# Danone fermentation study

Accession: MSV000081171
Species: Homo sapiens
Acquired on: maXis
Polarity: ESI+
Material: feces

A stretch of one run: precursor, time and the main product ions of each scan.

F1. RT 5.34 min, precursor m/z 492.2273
(105.032,8)
(149.060,22)
(150.062,3)
(160.990,4)
(179.002,5)
(184.074,3)
(197.012,8)
(215.023,8)
(285.063,3)
(334.097,100)
(335.099,11)
(371.080,4)
(389.090,4)
(475.104,12)

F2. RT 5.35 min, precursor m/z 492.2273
(105.034,8)
(149.060,18)
(179.004,3)
(197.011,6)
(215.024,6)
(267.056,2)
(285.066,5)
(334.097,100)
(335.101,13)
(336.095,3)
(371.082,4)
(389.091,5)
(475.107,7)
(476.110,2)

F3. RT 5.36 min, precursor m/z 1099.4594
(131.083,2)
(418.246,3)
(477.259,2)
(559.268,2)
(679.312,4)
(799.350,5)
(859.383,2)
(919.406,3)
(920.398,4)
(979.418,6)
(980.420,5)
(1039.431,12)
(1040.442,4)
(1099.456,100)

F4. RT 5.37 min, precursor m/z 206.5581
(77.040,8)
(93.044,13)
(105.033,100)
(116.995,8)
(140.026,19)
(160.993,28)
(165.119,20)
(166.099,29)
(168.080,9)
(179.002,26)
(195.051,8)
(196.125,10)
(197.011,15)
(204.062,10)

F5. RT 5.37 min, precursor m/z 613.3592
(125.091,16)
(149.062,19)
(227.126,36)
(282.280,100)
(300.288,90)
(337.105,23)
(369.222,57)
(370.235,28)
(387.236,20)
(425.261,26)
(453.258,52)
(595.344,36)
(610.388,25)
(611.346,39)

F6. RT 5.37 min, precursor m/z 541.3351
(125.095,8)
(149.061,26)
(150.062,9)
(227.127,11)
(334.098,100)
(335.102,13)
(353.226,16)
(369.227,20)
(384.156,12)
(399.237,28)
(475.106,12)
(493.118,9)
(521.343,9)
(541.342,21)

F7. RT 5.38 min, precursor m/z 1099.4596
(417.248,3)
(477.265,2)
(619.290,3)
(739.326,3)
(799.338,2)
(860.372,3)
(919.390,4)
(920.401,3)
(979.421,4)
(1039.432,9)
(1040.437,4)
(1041.447,2)
(1095.502,3)
(1099.457,100)

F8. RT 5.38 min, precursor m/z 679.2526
(263.236,3)
(337.064,3)
(337.105,63)
(338.107,11)
(363.120,3)
(365.063,3)
(365.136,100)
(365.233,4)
(366.139,22)
(367.142,4)
(437.214,3)
(677.351,4)
(677.386,3)
(677.440,7)

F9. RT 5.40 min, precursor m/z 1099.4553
(117.068,3)
(208.128,3)
(315.208,3)
(679.309,5)
(739.328,6)
(799.346,6)
(859.373,6)
(919.396,5)
(920.389,4)
(979.413,9)
(980.421,3)
(1039.439,14)
(1040.443,5)
(1099.458,100)

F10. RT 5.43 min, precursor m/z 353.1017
(233.078,100)
(234.083,5)
(235.083,3)
(261.219,3)
(351.204,3)
(353.099,77)

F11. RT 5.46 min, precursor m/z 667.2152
(233.079,5)
(337.104,100)
(337.212,2)
(338.109,19)
(339.105,3)
(339.251,12)
(353.101,8)
(355.217,8)
(373.226,11)
(665.341,4)

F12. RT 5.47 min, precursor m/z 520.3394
(95.088,6)
(124.998,5)
(125.093,6)
(149.060,39)
(150.067,5)
(166.095,5)
(184.073,100)
(275.126,10)
(291.128,5)
(293.100,10)
(337.285,6)
(517.338,10)
(518.324,13)
(520.342,66)

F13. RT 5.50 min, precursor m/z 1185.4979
(169.103,5)
(443.254,3)
(765.354,3)
(886.404,3)
(945.423,7)
(1005.437,8)
(1006.453,5)
(1065.449,11)
(1066.461,9)
(1067.467,3)
(1125.479,23)
(1126.468,6)
(1127.496,3)
(1185.493,100)

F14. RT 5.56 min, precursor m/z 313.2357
(99.080,2)
(105.034,11)
(119.086,2)
(149.059,100)
(150.063,4)
(293.212,14)
(294.216,5)
(311.141,2)
(313.235,55)

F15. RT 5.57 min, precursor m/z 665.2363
(337.054,2)
(337.105,44)
(338.108,8)
(351.120,100)
(352.126,24)
(353.126,6)
(663.320,3)

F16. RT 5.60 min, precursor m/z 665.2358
(335.121,2)
(337.104,86)
(338.108,16)
(351.122,100)
(352.125,23)
(353.129,3)
(663.358,2)
(663.426,2)

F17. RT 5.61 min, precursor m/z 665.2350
(335.127,3)
(337.105,67)
(338.110,18)
(339.107,2)
(351.120,100)
(352.123,15)
(663.425,3)

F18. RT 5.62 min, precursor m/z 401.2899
(105.034,2)
(139.112,2)
(149.061,2)
(163.077,3)
(173.123,2)
(217.094,2)
(245.128,2)
(342.920,2)
(381.315,3)
(385.287,2)
(385.329,2)
(399.078,3)
(399.239,4)
(401.286,100)

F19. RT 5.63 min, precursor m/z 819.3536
(133.114,12)
(169.106,12)
(183.115,33)
(361.195,11)
(449.224,12)
(459.229,15)
(463.192,14)
(534.291,16)
(579.279,13)
(645.870,11)
(699.316,27)
(759.342,17)
(816.481,22)
(819.352,100)

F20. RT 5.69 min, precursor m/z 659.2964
(177.116,3)
(215.045,2)
(289.121,4)
(323.196,3)
(335.230,2)
(337.104,11)
(338.109,6)
(343.226,3)
(345.181,100)
(346.186,24)
(657.442,2)

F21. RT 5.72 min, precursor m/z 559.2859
(125.097,24)
(149.065,17)
(233.084,17)
(261.035,17)
(277.177,16)
(279.140,20)
(337.105,23)
(347.163,17)
(403.245,18)
(539.366,18)
(541.337,23)
(557.304,28)
(557.342,31)
(559.289,100)

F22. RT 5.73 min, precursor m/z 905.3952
(209.134,14)
(291.119,7)
(300.203,8)
(407.166,7)
(485.242,17)
(562.715,9)
(606.287,8)
(665.303,11)
(785.335,15)
(786.344,9)
(845.357,14)
(846.361,14)
(889.438,9)
(905.392,100)

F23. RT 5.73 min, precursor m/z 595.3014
(89.059,23)
(123.041,16)
(187.115,18)
(213.113,17)
(223.078,16)
(263.133,16)
(339.279,22)
(385.177,17)
(559.286,100)
(560.304,17)
(561.301,27)
(575.287,26)
(577.287,18)
(593.341,19)

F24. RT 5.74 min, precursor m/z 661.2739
(232.098,3)
(291.099,14)
(292.096,4)
(308.351,3)
(323.194,3)
(337.105,34)
(338.106,10)
(345.179,19)
(347.159,100)
(348.164,16)
(383.185,3)
(487.217,4)
(658.384,3)
(659.368,4)

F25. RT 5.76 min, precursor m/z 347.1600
(93.071,7)
(97.066,6)
(135.077,6)
(151.097,6)
(155.066,14)
(160.119,6)
(173.096,6)
(183.175,6)
(243.100,6)
(291.098,25)
(314.945,6)
(332.200,7)
(345.182,23)
(347.161,100)

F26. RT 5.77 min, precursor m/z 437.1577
(135.082,9)
(149.133,11)
(177.164,9)
(215.179,11)
(227.170,11)
(263.239,10)
(317.185,12)
(325.233,9)
(335.193,11)
(391.336,14)
(422.226,10)
(435.271,15)
(435.304,11)
(437.158,100)

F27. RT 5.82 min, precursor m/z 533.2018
(105.033,20)
(163.075,14)
(164.079,3)
(179.003,3)
(197.011,4)
(215.021,5)
(362.129,100)
(363.133,8)
(364.126,3)
(503.136,24)
(504.142,7)
(505.145,2)
(521.150,2)
(531.373,3)

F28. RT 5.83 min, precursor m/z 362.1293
(105.034,18)
(163.075,100)
(164.080,10)
(197.011,2)
(215.024,4)
(362.129,9)

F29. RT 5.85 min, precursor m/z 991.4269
(195.118,11)
(235.148,10)
(274.153,9)
(373.205,12)
(429.258,9)
(430.252,9)
(551.340,9)
(571.286,13)
(631.311,12)
(691.344,11)
(708.386,17)
(811.372,10)
(931.402,13)
(991.424,100)

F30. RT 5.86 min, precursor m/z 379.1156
(77.039,3)
(105.033,33)
(163.038,4)
(163.076,100)
(164.080,11)
(165.086,3)
(217.105,2)
(234.034,2)
(377.222,4)
(379.117,81)

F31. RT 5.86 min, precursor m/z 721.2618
(163.076,35)
(365.136,100)
(366.139,21)
(379.117,58)
(380.119,16)
(381.116,2)

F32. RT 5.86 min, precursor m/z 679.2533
(337.104,100)
(338.108,25)
(339.107,3)
(365.136,69)
(366.141,17)
(367.138,2)
(676.395,2)
(676.901,2)

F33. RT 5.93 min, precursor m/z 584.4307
(242.285,100)
(243.288,17)
(362.129,11)
(581.367,3)

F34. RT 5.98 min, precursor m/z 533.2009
(105.033,14)
(149.060,5)
(163.075,24)
(179.002,4)
(197.012,5)
(215.023,4)
(301.109,4)
(362.128,100)
(363.132,11)
(381.099,3)
(399.110,8)
(503.137,12)
(504.140,4)
(521.149,5)

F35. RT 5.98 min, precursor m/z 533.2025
(105.033,9)
(149.059,4)
(163.075,19)
(164.080,2)
(197.012,3)
(215.022,3)
(301.111,3)
(362.129,100)
(363.130,12)
(399.113,6)
(503.138,9)
(504.143,4)
(521.147,4)

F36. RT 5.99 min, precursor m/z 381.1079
(74.879,9)
(107.088,14)
(149.133,12)
(163.092,9)
(197.100,8)
(208.981,9)
(209.155,12)
(211.174,9)
(234.229,11)
(338.143,10)
(361.280,11)
(364.253,10)
(379.146,18)
(381.111,100)

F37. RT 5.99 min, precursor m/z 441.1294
(101.070,22)
(105.033,15)
(125.098,3)
(136.126,3)
(156.189,3)
(163.075,100)
(164.077,15)
(165.090,3)
(343.164,3)
(382.176,2)
(407.311,3)

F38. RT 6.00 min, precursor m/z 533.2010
(105.034,8)
(163.075,12)
(179.003,2)
(197.013,3)
(215.024,3)
(301.110,3)
(362.129,100)
(363.132,14)
(364.125,2)
(399.112,6)
(503.141,11)
(504.144,2)
(521.148,3)

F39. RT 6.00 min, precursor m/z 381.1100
(95.086,8)
(105.032,11)
(151.113,8)
(155.112,8)
(199.092,12)
(214.086,11)
(214.994,8)
(224.149,10)
(229.050,7)
(242.151,8)
(282.221,8)
(320.270,8)
(379.333,8)
(381.106,100)

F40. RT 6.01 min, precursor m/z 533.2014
(105.033,8)
(163.076,12)
(197.012,3)
(215.023,3)
(301.111,3)
(362.129,100)
(363.132,12)
(399.112,8)
(503.138,11)
(504.144,3)
(521.151,5)

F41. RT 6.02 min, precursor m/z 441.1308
(101.071,19)
(105.035,14)
(163.075,100)
(164.080,14)
(343.160,7)
(344.154,2)

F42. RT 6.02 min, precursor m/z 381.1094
(95.051,8)
(105.032,9)
(117.071,6)
(121.101,7)
(129.073,6)
(149.134,7)
(163.076,12)
(175.111,9)
(211.987,8)
(235.167,7)
(283.257,7)
(371.208,9)
(379.287,12)
(381.111,100)

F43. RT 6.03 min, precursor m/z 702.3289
(163.075,30)
(164.079,4)
(343.155,11)
(344.158,2)
(360.179,2)
(365.137,100)
(366.138,3)

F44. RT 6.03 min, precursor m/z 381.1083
(123.117,10)
(154.131,7)
(157.098,7)
(161.133,8)
(185.130,8)
(204.965,9)
(232.023,8)
(252.152,10)
(266.023,7)
(291.229,9)
(335.226,9)
(343.218,7)
(371.720,11)
(381.112,100)

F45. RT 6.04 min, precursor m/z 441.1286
(101.072,26)
(105.033,12)
(109.106,3)
(144.112,3)
(163.077,100)
(163.117,4)
(164.077,12)
(311.051,3)
(343.157,8)
(374.330,3)
(438.234,4)
(438.289,5)
(438.796,5)
(439.212,3)

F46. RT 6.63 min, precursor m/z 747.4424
(179.068,4)
(259.034,3)
(315.097,4)
(333.109,2)
(389.171,7)
(445.233,100)
(446.237,21)
(447.240,3)

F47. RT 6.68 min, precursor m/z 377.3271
(85.101,16)
(89.060,56)
(99.117,9)
(107.070,9)
(113.135,6)
(127.146,5)
(133.086,44)
(151.096,10)
(177.112,17)
(183.212,6)
(195.123,98)
(196.126,5)
(227.239,4)
(377.328,100)

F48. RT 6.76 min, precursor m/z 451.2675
(133.088,2)
(135.078,2)
(161.133,2)
(197.149,2)
(207.174,2)
(233.154,2)
(333.184,2)
(395.220,2)
(422.680,2)
(431.324,3)
(436.330,2)
(437.338,2)
(449.245,4)
(451.267,100)

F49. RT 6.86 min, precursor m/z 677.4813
(163.149,2)
(179.181,2)
(337.106,27)
(339.108,3)
(365.137,54)
(366.139,6)
(397.345,5)
(578.423,3)
(614.643,2)
(635.427,2)
(675.399,3)
(675.448,4)
(675.858,2)
(677.482,100)

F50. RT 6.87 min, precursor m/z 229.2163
(85.100,7)
(87.039,8)
(95.082,8)
(103.076,46)
(111.080,6)
(117.088,12)
(157.127,8)
(162.103,5)
(191.181,7)
(206.890,7)
(229.214,100)

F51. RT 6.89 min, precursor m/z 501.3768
(87.050,1)
(121.110,1)
(135.048,1)
(137.131,1)
(142.073,1)
(177.111,1)
(195.144,1)
(429.354,1)
(441.312,1)
(498.271,4)
(498.327,1)
(499.293,2)
(499.372,39)
(501.377,100)

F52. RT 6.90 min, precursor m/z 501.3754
(89.059,2)
(166.091,1)
(177.122,1)
(251.073,1)
(261.110,1)
(456.202,1)
(460.813,2)
(481.347,1)
(493.332,2)
(498.274,1)
(498.336,1)
(499.296,1)
(499.376,24)
(501.377,100)

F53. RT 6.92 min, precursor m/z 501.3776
(115.079,2)
(137.060,1)
(232.132,1)
(254.132,1)
(369.152,1)
(375.212,1)
(485.355,1)
(498.372,1)
(499.108,1)
(499.272,2)
(499.315,2)
(499.377,16)
(499.436,1)
(501.377,100)

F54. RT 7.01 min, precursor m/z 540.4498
(85.101,27)
(89.061,30)
(108.073,12)
(117.090,22)
(133.085,50)
(177.109,19)
(186.125,28)
(233.173,13)
(262.198,15)
(327.201,27)
(329.207,15)
(523.427,67)
(524.430,20)
(540.452,100)

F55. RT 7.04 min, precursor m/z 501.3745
(133.087,2)
(137.061,1)
(144.091,1)
(154.083,1)
(183.125,1)
(285.159,1)
(375.727,1)
(443.356,1)
(463.316,1)
(483.369,1)
(498.276,1)
(498.368,1)
(499.378,16)
(501.376,100)

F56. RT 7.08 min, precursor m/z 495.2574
(173.027,6)
(237.181,6)
(283.174,9)
(322.348,12)
(340.351,7)
(383.131,20)
(439.192,23)
(440.193,9)
(474.346,7)
(476.352,10)
(479.386,7)
(492.349,12)
(493.338,12)
(495.254,100)

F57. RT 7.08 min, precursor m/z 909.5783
(87.044,8)
(229.142,9)
(253.134,7)
(547.301,7)
(805.562,7)
(818.580,8)
(863.574,14)
(864.573,7)
(905.489,8)
(905.628,9)
(906.554,9)
(906.654,7)
(907.539,10)
(909.575,100)

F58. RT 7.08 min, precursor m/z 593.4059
(89.059,6)
(143.086,4)
(175.155,4)
(203.055,4)
(293.222,4)
(397.346,5)
(589.426,8)
(590.276,6)
(590.357,7)
(590.434,100)
(591.261,5)
(591.320,11)
(591.430,21)
(593.402,77)

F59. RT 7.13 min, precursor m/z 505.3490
(101.058,7)
(175.128,2)
(189.051,3)
(189.095,3)
(195.122,3)
(222.113,3)
(275.202,3)
(279.229,2)
(502.204,3)
(502.270,2)
(502.379,41)
(503.317,6)
(503.373,17)
(505.352,100)

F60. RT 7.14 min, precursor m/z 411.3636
(135.118,8)
(149.060,11)
(157.105,6)
(159.118,12)
(175.054,7)
(191.938,6)
(211.144,8)
(257.164,6)
(288.156,6)
(291.164,8)
(393.347,13)
(394.358,7)
(409.298,15)
(411.365,100)

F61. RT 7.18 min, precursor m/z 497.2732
(89.061,2)
(270.320,2)
(365.193,2)
(367.139,3)
(385.147,8)
(441.165,2)
(441.215,17)
(442.203,2)
(487.318,2)
(494.566,20)
(495.255,28)
(495.335,5)
(495.566,7)
(497.272,100)

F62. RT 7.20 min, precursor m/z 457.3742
(121.105,10)
(123.118,9)
(133.099,19)
(135.081,10)
(161.097,10)
(161.129,13)
(187.157,9)
(421.346,66)
(422.348,22)
(423.362,12)
(439.353,100)
(440.360,18)
(441.360,17)
(455.349,72)

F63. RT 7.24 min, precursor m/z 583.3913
(87.045,4)
(99.080,4)
(117.092,6)
(151.045,4)
(186.126,6)
(371.231,4)
(458.020,4)
(572.403,8)
(575.372,4)
(580.916,4)
(581.294,6)
(581.336,5)
(581.422,12)
(583.395,100)

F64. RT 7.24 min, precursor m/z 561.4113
(99.080,10)
(108.087,37)
(117.090,47)
(137.109,18)
(146.113,11)
(157.118,9)
(166.129,9)
(175.134,15)
(217.253,8)
(233.173,19)
(261.107,11)
(559.196,8)
(559.383,100)
(561.405,14)

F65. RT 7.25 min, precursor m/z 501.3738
(133.101,2)
(136.059,2)
(142.944,3)
(157.012,2)
(173.126,2)
(240.957,2)
(245.133,2)
(307.265,2)
(383.333,2)
(471.353,2)
(498.276,7)
(498.349,3)
(499.376,31)
(501.377,100)

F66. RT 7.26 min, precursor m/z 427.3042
(121.097,3)
(143.086,3)
(151.073,3)
(159.116,5)
(163.115,4)
(237.181,3)
(273.223,3)
(408.330,3)
(409.374,3)
(411.298,3)
(425.222,3)
(425.293,16)
(425.344,9)
(427.301,100)

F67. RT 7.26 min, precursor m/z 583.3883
(186.123,12)
(233.173,5)
(242.285,7)
(244.170,5)
(245.143,7)
(267.167,7)
(273.176,7)
(295.081,6)
(399.315,6)
(572.405,5)
(575.367,7)
(580.409,7)
(581.419,5)
(583.393,100)

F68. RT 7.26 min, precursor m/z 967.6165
(87.043,8)
(199.113,10)
(615.427,9)
(821.960,8)
(822.800,7)
(863.572,9)
(921.625,10)
(940.645,11)
(963.562,7)
(963.675,17)
(964.573,13)
(965.638,9)
(965.677,16)
(967.622,100)

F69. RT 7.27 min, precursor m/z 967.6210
(87.044,5)
(425.295,6)
(431.225,6)
(497.273,9)
(499.261,5)
(705.392,7)
(863.575,6)
(921.610,5)
(924.646,6)
(963.667,11)
(964.652,11)
(965.396,6)
(965.553,5)
(967.627,100)

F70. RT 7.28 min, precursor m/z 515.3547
(117.095,4)
(135.120,4)
(137.131,4)
(163.075,4)
(189.113,4)
(215.180,5)
(256.265,6)
(285.694,3)
(349.217,3)
(455.315,7)
(511.843,4)
(513.356,10)
(513.433,7)
(515.362,100)

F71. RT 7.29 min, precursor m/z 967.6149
(81.067,7)
(87.045,15)
(101.065,6)
(727.336,6)
(739.514,6)
(777.192,8)
(789.310,6)
(921.622,10)
(951.644,8)
(963.591,10)
(963.667,22)
(964.576,11)
(964.679,8)
(967.614,100)

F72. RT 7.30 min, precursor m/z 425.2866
(119.084,5)
(137.132,4)
(151.156,4)
(152.995,14)
(155.012,5)
(180.991,10)
(187.904,5)
(203.180,4)
(258.971,5)
(281.265,4)
(381.413,5)
(383.336,4)
(420.461,5)
(425.290,100)

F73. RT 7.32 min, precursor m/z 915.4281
(179.068,4)
(259.035,6)
(315.099,10)
(471.176,2)
(499.244,3)
(527.244,4)
(528.246,2)
(545.251,3)
(546.253,2)
(601.312,100)
(602.314,28)
(603.318,7)

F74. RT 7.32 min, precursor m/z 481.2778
(87.042,2)
(89.064,2)
(116.074,1)
(123.108,1)
(183.142,1)
(191.048,2)
(263.976,2)
(279.247,1)
(353.165,2)
(425.212,4)
(443.348,2)
(451.133,1)
(475.712,2)
(481.279,100)

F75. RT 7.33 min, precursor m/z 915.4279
(179.070,5)
(259.033,7)
(315.097,10)
(316.097,2)
(471.178,2)
(499.241,3)
(527.240,6)
(528.252,2)
(545.248,3)
(601.312,100)
(602.316,29)
(603.319,5)

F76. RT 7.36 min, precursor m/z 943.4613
(179.065,4)
(259.035,5)
(315.099,12)
(443.178,5)
(471.171,2)
(481.271,2)
(499.239,4)
(501.250,3)
(527.239,4)
(545.245,4)
(601.312,100)
(602.312,28)
(603.313,4)

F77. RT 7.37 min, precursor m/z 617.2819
(109.105,75)
(155.140,75)
(159.120,69)
(169.027,88)
(251.157,88)
(270.110,79)
(302.207,71)
(431.106,98)
(481.243,100)
(499.357,77)
(599.446,90)
(615.283,100)
(615.372,88)
(615.446,69)

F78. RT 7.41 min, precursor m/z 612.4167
(117.091,12)
(125.098,4)
(175.133,5)
(180.993,6)
(186.119,4)
(215.141,5)
(255.157,4)
(429.376,4)
(601.938,4)
(608.889,4)
(609.936,9)
(610.380,4)
(610.455,5)
(612.416,100)

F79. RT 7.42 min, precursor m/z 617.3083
(154.112,3)
(167.072,3)
(179.070,4)
(269.136,6)
(315.101,10)
(331.093,4)
(333.106,4)
(351.138,5)
(562.246,4)
(613.425,6)
(614.418,6)
(614.438,6)
(615.437,12)
(617.308,100)

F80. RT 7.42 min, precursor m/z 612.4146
(117.090,9)
(163.076,3)
(175.130,6)
(186.122,6)
(198.996,3)
(244.167,5)
(269.139,4)
(315.092,8)
(595.328,4)
(609.374,5)
(609.406,4)
(609.933,3)
(610.440,7)
(612.414,100)

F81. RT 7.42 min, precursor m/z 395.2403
(81.071,15)
(97.066,8)
(133.094,9)
(175.151,6)
(191.179,9)
(197.104,11)
(284.100,6)
(297.193,8)
(349.293,8)
(377.164,6)
(377.295,7)
(379.312,10)
(393.280,5)
(395.242,100)

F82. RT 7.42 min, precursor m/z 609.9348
(99.079,40)
(115.071,24)
(117.090,100)
(167.103,26)
(186.123,43)
(197.111,30)
(215.149,54)
(273.188,44)
(595.325,75)
(601.436,26)
(607.424,32)
(608.381,50)
(608.429,34)
(609.941,64)

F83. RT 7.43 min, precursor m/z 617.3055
(179.069,6)
(259.035,3)
(269.136,9)
(275.030,4)
(315.097,15)
(316.096,4)
(332.110,3)
(401.284,3)
(543.223,4)
(561.260,5)
(613.923,5)
(614.420,10)
(615.412,6)
(617.306,100)

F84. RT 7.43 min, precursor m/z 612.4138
(180.985,4)
(186.126,4)
(215.144,7)
(233.177,6)
(244.167,6)
(267.154,4)
(269.140,5)
(273.187,5)
(521.245,4)
(595.322,9)
(601.424,7)
(609.367,4)
(610.436,4)
(612.415,100)

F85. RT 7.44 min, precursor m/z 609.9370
(99.087,57)
(109.099,46)
(117.089,46)
(163.060,56)
(175.128,54)
(180.989,46)
(186.126,100)
(215.141,46)
(233.172,54)
(265.129,73)
(273.184,60)
(595.327,61)
(607.418,78)
(608.371,46)

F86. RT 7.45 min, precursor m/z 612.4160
(117.091,11)
(157.103,4)
(175.132,6)
(186.121,7)
(209.058,4)
(215.145,6)
(244.166,5)
(601.923,4)
(608.880,5)
(609.324,12)
(609.421,5)
(609.937,6)
(610.333,6)
(612.415,100)

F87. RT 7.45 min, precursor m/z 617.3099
(167.071,5)
(179.063,4)
(195.064,5)
(259.037,8)
(269.135,21)
(315.104,8)
(317.171,5)
(333.103,4)
(389.177,8)
(561.250,5)
(613.430,8)
(614.417,7)
(615.434,13)
(617.305,100)

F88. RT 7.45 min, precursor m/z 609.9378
(89.059,30)
(115.076,29)
(117.088,26)
(175.130,27)
(186.126,25)
(209.063,38)
(215.144,45)
(233.180,29)
(273.178,22)
(302.207,27)
(417.242,35)
(563.380,27)
(607.424,39)
(608.383,100)

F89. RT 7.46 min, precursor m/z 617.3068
(167.068,3)
(259.032,5)
(269.133,8)
(270.140,4)
(315.097,10)
(316.096,4)
(389.174,6)
(487.179,5)
(515.239,3)
(613.911,6)
(614.419,4)
(615.380,5)
(615.413,9)
(617.305,100)

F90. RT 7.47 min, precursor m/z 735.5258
(202.032,5)
(372.259,7)
(383.278,6)
(411.140,7)
(426.417,5)
(538.326,4)
(556.459,13)
(561.948,5)
(569.307,5)
(732.496,6)
(732.538,7)
(732.776,5)
(733.479,17)
(735.525,100)

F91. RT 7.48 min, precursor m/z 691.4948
(101.075,5)
(125.094,6)
(183.139,4)
(329.187,5)
(334.750,4)
(337.111,9)
(516.267,5)
(533.363,5)
(685.423,4)
(687.439,6)
(688.471,8)
(689.380,9)
(689.487,12)
(691.496,100)
